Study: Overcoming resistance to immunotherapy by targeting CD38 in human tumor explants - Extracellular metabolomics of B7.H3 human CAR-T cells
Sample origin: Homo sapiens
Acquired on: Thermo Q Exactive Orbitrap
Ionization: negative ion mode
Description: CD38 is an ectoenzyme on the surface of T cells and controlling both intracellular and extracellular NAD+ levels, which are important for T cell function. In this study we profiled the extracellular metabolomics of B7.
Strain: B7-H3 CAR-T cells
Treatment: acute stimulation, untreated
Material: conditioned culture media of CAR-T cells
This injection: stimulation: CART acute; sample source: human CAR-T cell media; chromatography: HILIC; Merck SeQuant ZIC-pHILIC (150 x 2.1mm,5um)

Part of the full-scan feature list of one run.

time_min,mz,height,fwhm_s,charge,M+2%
1.64,868.573,2.3e5,15,-,-
1.66,232.924,6.5e5,6,-,-
1.66,421.226,5.1e5,13,-,-
1.66,148.051,4.2e5,22,-,-
1.66,163.062,3.7e5,13,-,-
1.66,671.143,3.5e5,14,-,-
1.66,473.281,2.5e5,8,-,-
1.66,150.067,2.4e5,6,-,-
1.66,846.590,2.3e5,17,1,-
1.68,281.124,8.8e5,16,-,-
1.68,266.118,8.0e5,14,2,-
1.68,311.295,6.9e5,12,1,-
1.68,763.563,4.0e5,17,1,-
1.68,353.200,3.8e5,16,-,-
1.68,467.304,3.5e5,12,-,-
1.68,499.148,3.0e5,19,-,-
1.68,393.277,2.8e5,14,-,-
1.68,120.056,2.2e5,16,-,-
1.69,269.248,8.5e5,12,-,-
1.69,547.260,4.8e5,13,1,-
1.69,569.243,3.7e5,12,-,-
1.69,821.576,2.4e5,20,-,-
1.69,672.405,2.2e5,9,-,-
1.71,327.232,2.3e6,13,1,-
1.71,435.957,1.0e6,10,-,-
1.71,303.232,8.7e5,14,-,-
1.71,329.248,5.9e5,14,-,-
1.71,465.288,5.7e5,13,-,-
1.71,471.117,5.6e5,14,-,-
1.71,309.173,5.3e5,14,-,-
1.71,283.277,4.6e5,13,-,-
1.71,429.194,4.3e5,12,-,-
1.71,280.116,3.4e5,19,-,-
1.71,403.306,3.1e5,15,-,-
1.71,365.246,2.8e5,9,-,-
1.71,422.229,2.2e5,9,-,-
1.73,374.244,1.2e6,12,1,-
1.73,283.110,9.2e5,9,-,-
1.73,323.168,8.0e5,12,1,31
1.73,89.024,7.6e5,29,-,-
1.73,485.133,6.7e5,16,1,-
1.73,183.011,6.5e5,12,-,-
1.73,279.163,5.6e5,10,-,-
1.73,388.155,5.0e5,14,1,-
1.73,313.077,3.9e5,14,-,-
1.73,451.272,3.8e5,12,-,-
1.73,339.163,3.4e5,8,-,-
1.73,229.082,3.2e5,10,-,-
1.73,351.160,3.1e5,8,-,-
1.73,395.150,2.9e5,13,-,-
1.73,411.093,2.7e5,10,-,-
1.73,137.035,2.7e5,99,-,-
1.73,381.135,2.5e5,13,-,-
1.73,357.300,2.4e5,16,-,-
1.73,221.085,2.4e5,15,-,-
1.73,397.226,2.4e5,12,-,-
1.73,329.269,2.2e5,12,-,-
1.73,323.189,2.2e5,12,-,-
1.73,431.337,2.2e5,12,-,-
1.73,162.067,2.1e5,14,-,-
1.75,283.137,1.5e6,10,1,-
1.75,279.232,1.1e6,13,1,-
1.75,343.227,8.7e5,12,1,-
1.75,327.163,6.8e5,12,-,-
1.75,225.133,6.6e5,9,2,-
1.75,325.147,4.7e5,10,-,-
1.75,241.216,4.2e5,18,-,-
1.75,269.121,4.1e5,9,-,-
1.75,281.626,3.6e5,12,-,-
1.75,305.248,3.4e5,10,-,-
1.75,267.232,3.3e5,9,-,-
1.75,258.103,3.1e5,9,-,-
1.75,222.093,3.1e5,12,-,-
1.75,230.090,3.1e5,12,-,-
1.75,203.119,3.0e5,6,-,-
1.75,337.145,2.5e5,13,-,-
1.75,585.360,2.3e5,10,-,-
1.75,260.108,2.3e5,9,-,-
1.75,79.957,2.1e5,14,-,-
1.77,253.217,2.3e6,13,1,39
1.77,227.201,2.2e6,14,1,-
1.77,309.152,1.4e6,12,1,47
1.77,295.137,1.2e6,10,1,47
1.77,251.201,6.9e5,12,1,-
1.77,319.227,6.9e5,13,-,-
1.77,279.123,6.0e5,17,1,-
1.77,345.243,4.6e5,12,-,-
1.77,311.132,3.9e5,10,-,-
1.77,341.179,3.9e5,10,-,-
1.77,414.200,3.8e5,14,-,-
1.77,280.951,3.5e5,7,-,-
1.77,267.107,2.4e5,15,-,-
1.77,283.101,2.3e5,8,-,-
1.77,343.285,2.2e5,10,-,-
1.77,329.186,2.1e5,10,-,-
1.79,407.164,1.8e6,10,1,-
1.79,359.222,9.4e5,13,1,-
1.79,249.185,7.4e5,10,-,-
1.79,379.215,6.8e5,12,-,-
1.79,482.294,6.4e5,15,1,-
